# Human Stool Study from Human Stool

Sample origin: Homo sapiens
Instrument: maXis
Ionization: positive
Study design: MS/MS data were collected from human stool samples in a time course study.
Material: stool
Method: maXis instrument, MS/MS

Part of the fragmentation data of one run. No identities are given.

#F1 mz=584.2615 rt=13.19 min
strong (>30%): 286.130 299.138
medium (5-30%): 227.117 287.133 297.121 300.141 301.152
weak (<5%): 211.085 213.101 225.102 239.117 241.129 253.094 257.121 269.103 271.108 271.142 273.119 284.114 285.121 288.141 298.128 302.157 467.236 511.232 523.234 569.235 584.262

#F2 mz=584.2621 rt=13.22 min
strong (>30%): 299.139
medium (5-30%): 227.116 269.104 286.129 287.133 297.121 300.141 301.151
weak (<5%): 211.087 212.091 224.106 225.100 228.121 240.125 253.129 258.100 270.105 271.106 271.140 284.114 285.122 288.145 298.127 451.214 452.208 511.233 538.266 584.257

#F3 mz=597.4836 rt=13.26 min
strong (>30%): 180.102 597.483
medium (5-30%): 117.040 122.051 289.053 295.192 298.188 301.212 302.217 312.207 319.254 320.273 334.063 401.268 429.164 463.256 470.265 471.280 493.533 509.011 517.296 551.390 563.470 579.349 594.392 595.337 595.510
weak (<5%): 191.137

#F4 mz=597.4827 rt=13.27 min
strong (>30%): 597.484
medium (5-30%): 108.093 180.102 223.051 224.219 261.224 301.212 311.295 319.252 323.017 327.163 339.194 340.102 341.185 345.182 353.252 405.311 422.951 468.038 470.266 471.266 595.398 595.512
weak (<5%): 303.170 339.956 341.368 458.400 594.498

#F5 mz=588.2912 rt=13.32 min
strong (>30%): 288.145 299.138 301.153
medium (5-30%): 273.117 286.130 289.150 300.141 302.156
weak (<5%): 211.086 251.174 257.168 259.109 259.145 273.159 274.160 281.132 287.134 288.099 288.199 290.150 297.125 303.158 406.226 464.219 469.256 515.265 586.279 588.288

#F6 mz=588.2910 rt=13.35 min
strong (>30%): 288.144 301.153
medium (5-30%): 273.122 273.157 286.132 289.144 299.136 300.143 302.156 588.293
weak (<5%): 126.060 229.166 259.118 271.145 271.172 274.118 286.776 287.135 299.056 303.155 379.186 387.143 392.192 407.776 464.221 515.264 559.243 586.290

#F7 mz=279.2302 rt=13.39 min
strong (>30%): 149.021
medium (5-30%): 90.983 98.966 109.098 111.083 121.027 122.031 128.160 133.104 150.030 152.993 164.030 172.116 178.084 180.036 181.964 183.143 192.133 197.088 199.145 202.056 207.881 217.895 225.895 233.133 233.900 237.133 277.256

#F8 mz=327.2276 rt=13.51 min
strong (>30%): 327.228
medium (5-30%): 47.997 86.113 107.083 121.095 123.114 124.084 128.104 131.050 137.005 139.116 146.075 147.117 149.133 155.141 191.181 202.874 203.888 216.905 233.904 235.901 261.891 284.207 284.296 293.040 297.803 325.212 325.330

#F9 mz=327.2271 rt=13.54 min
strong (>30%): 327.228
medium (5-30%): 103.075 111.077 115.961 117.091 135.122 137.093 138.143 148.086 150.078 165.114 166.067 175.991 183.003 187.875 215.886 220.864 223.860 238.873 240.872 243.893 247.232 256.249 276.151 279.199 284.303 325.215 325.345

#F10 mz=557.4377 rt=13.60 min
strong (>30%): 557.435
medium (5-30%): 107.087 145.099 147.115 187.060 213.167 217.039 277.167 394.144 494.395 555.373
weak (<5%): 109.100 167.104 214.906 225.116 273.266 274.249 299.222 334.110 345.206 349.035 391.178 415.289 419.085 502.988 523.326 525.830 554.250

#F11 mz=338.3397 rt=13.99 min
strong (>30%): 338.340
medium (5-30%): 97.059 107.093 121.117 123.081 123.151 132.000 133.094 138.128 149.123 161.133 165.162 179.103 182.893 182.968 186.105 189.157 190.165 193.195 198.178 234.027 235.254 247.191 251.980 277.822 292.152 294.079 322.322

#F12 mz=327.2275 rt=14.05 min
strong (>30%): 327.225
medium (5-30%): 102.091 123.077 128.960 133.103 148.122 149.028 158.959 165.107 175.004 181.099 189.026 192.865 193.864 211.088 211.134 212.891 218.091 220.861 228.892 232.851 233.901 235.891 240.872 243.879 261.894 273.150 284.199

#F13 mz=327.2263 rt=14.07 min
strong (>30%): 327.225
medium (5-30%): 52.039 93.067 98.987 115.962 116.975 148.083 149.130 158.963 176.963 184.125 200.875 202.041 202.867 210.883 217.887 220.869 228.899 232.887 233.895 234.891 235.895 238.875 256.886 261.894 266.223 284.298 325.208

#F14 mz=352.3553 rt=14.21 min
strong (>30%): 352.354
medium (5-30%): 114.123 131.089 133.090 139.147 157.098 161.994 175.096 185.006 185.101 185.122 186.222 187.004 188.025 192.897 198.088 201.159 245.198 264.245 266.181 268.258 269.227 279.085 284.742 287.228 305.243 327.090 329.998

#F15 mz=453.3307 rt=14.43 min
strong (>30%): 187.034
medium (5-30%): 65.065 125.024 158.980 167.986 172.060 172.133 189.040 195.081 199.074 199.992 205.044 232.075 251.075 261.188 287.027 292.689 309.117 316.189 328.991 366.219 369.207 371.181 378.307 389.006 451.181 451.217 451.360

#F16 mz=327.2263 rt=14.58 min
strong (>30%): 215.886 327.225
medium (5-30%): 116.966 158.960 162.995 166.983 176.854 191.114 192.865 203.861 210.884 218.875 223.109 230.861 233.900 238.091 238.873 245.045 245.886 251.913 255.059 261.897 263.889 281.144 281.901 287.182 294.238 325.214

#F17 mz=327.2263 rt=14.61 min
strong (>30%): 327.225
medium (5-30%): 98.985 115.964 116.970 128.865 142.999 145.101 145.952 167.157 178.070 192.875 210.887 212.872 215.887 217.865 217.886 220.869 222.862 228.887 230.866 243.883 243.933 245.874 251.914 261.891 283.315 285.239 325.211

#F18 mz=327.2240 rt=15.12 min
strong (>30%): 325.207 327.227
medium (5-30%): 117.960 139.096 142.949 156.013 158.958 182.182 185.877 186.215 192.865 203.871 205.855 212.880 214.026 215.887 216.882 222.743 230.869 233.894 234.891 239.879 240.872 243.884 251.910 254.161 263.884 325.171

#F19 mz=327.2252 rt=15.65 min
strong (>30%): 210.881 215.884 234.902 238.877 327.224
medium (5-30%): 104.005 115.960 116.969 158.959 180.945 194.869 194.888 202.865 210.181 214.869 222.860 228.891 230.868 232.854 233.899 235.895 240.877 243.887 245.878 251.909 263.884 263.893 325.212

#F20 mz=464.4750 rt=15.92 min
strong (>30%): 464.474
medium (5-30%): 117.097 128.002 141.827 144.173 157.973 158.964 161.018 167.993 170.188 182.188 189.003 193.017 194.985 205.108 219.077 228.968 233.032 242.298 310.359 313.971 327.113 337.160 349.348 353.166 420.225 446.451 456.945

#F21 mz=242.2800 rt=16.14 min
strong (>30%): 142.156 186.217 242.280
medium (5-30%): 100.111 104.053 115.058 117.069 130.160 143.159 145.074 147.085 151.909 163.126 173.106 175.035 178.008 184.089 184.203 187.221 190.981 195.090 201.007 202.131 217.752 218.095 225.135 240.146 240.224

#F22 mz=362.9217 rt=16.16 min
strong (>30%): 158.962
medium (5-30%): 90.978 115.054 135.042 136.051 137.092 159.119 168.083 182.902 203.145 204.141 214.112 226.948 227.002 228.070 234.001 249.102 269.288 293.109 297.149 315.265 320.048 342.188 343.167 360.330 361.143 361.304 361.343

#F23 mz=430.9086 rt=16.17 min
strong (>30%): 158.962 226.947
medium (5-30%): 90.974 93.101 98.918 110.067 130.156 157.948 164.918 175.139 182.903 184.891 205.949 227.956 228.956 230.134 238.044 242.858 244.040 252.869 267.966 268.062 294.933 309.088 373.280 406.196 428.208 429.389

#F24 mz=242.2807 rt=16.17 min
strong (>30%): 100.111 142.157 184.202 186.218 242.282
medium (5-30%): 101.108 108.111 112.075 130.160 142.184 143.164 144.165 144.185 147.089 148.092 149.894 156.065 162.102 162.989 169.084 171.098 173.106 177.009 179.006 184.079 187.220 214.137 214.261

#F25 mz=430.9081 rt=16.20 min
strong (>30%): 158.961 226.947
medium (5-30%): 90.975 159.962 184.885 400.484
weak (<5%): 70.063 78.980 133.105 162.114 167.993 169.988 191.080 202.916 226.901 228.944 231.932 233.098 247.152 249.215 252.863 277.247 294.929 330.172 351.029 389.215 394.065 429.230

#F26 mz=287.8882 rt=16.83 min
strong (>30%): 172.861 180.884 190.872 208.884 226.893
medium (5-30%): 128.869 132.974 143.881 144.865 150.986 156.871 161.005 161.870 162.878 171.870 174.898 179.880 189.876 200.868 201.866 202.876 204.889 204.997 209.887 218.869 223.006 228.873 282.879

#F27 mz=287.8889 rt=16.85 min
strong (>30%): 161.004 172.862 180.888 190.872 200.867 208.882 226.893
medium (5-30%): 113.967 127.870 129.864 131.975 132.974 143.856 150.985 162.875 170.863 179.013 179.875 188.872 189.877 202.871 204.995 218.866 219.875 223.004 224.901 225.890 227.892
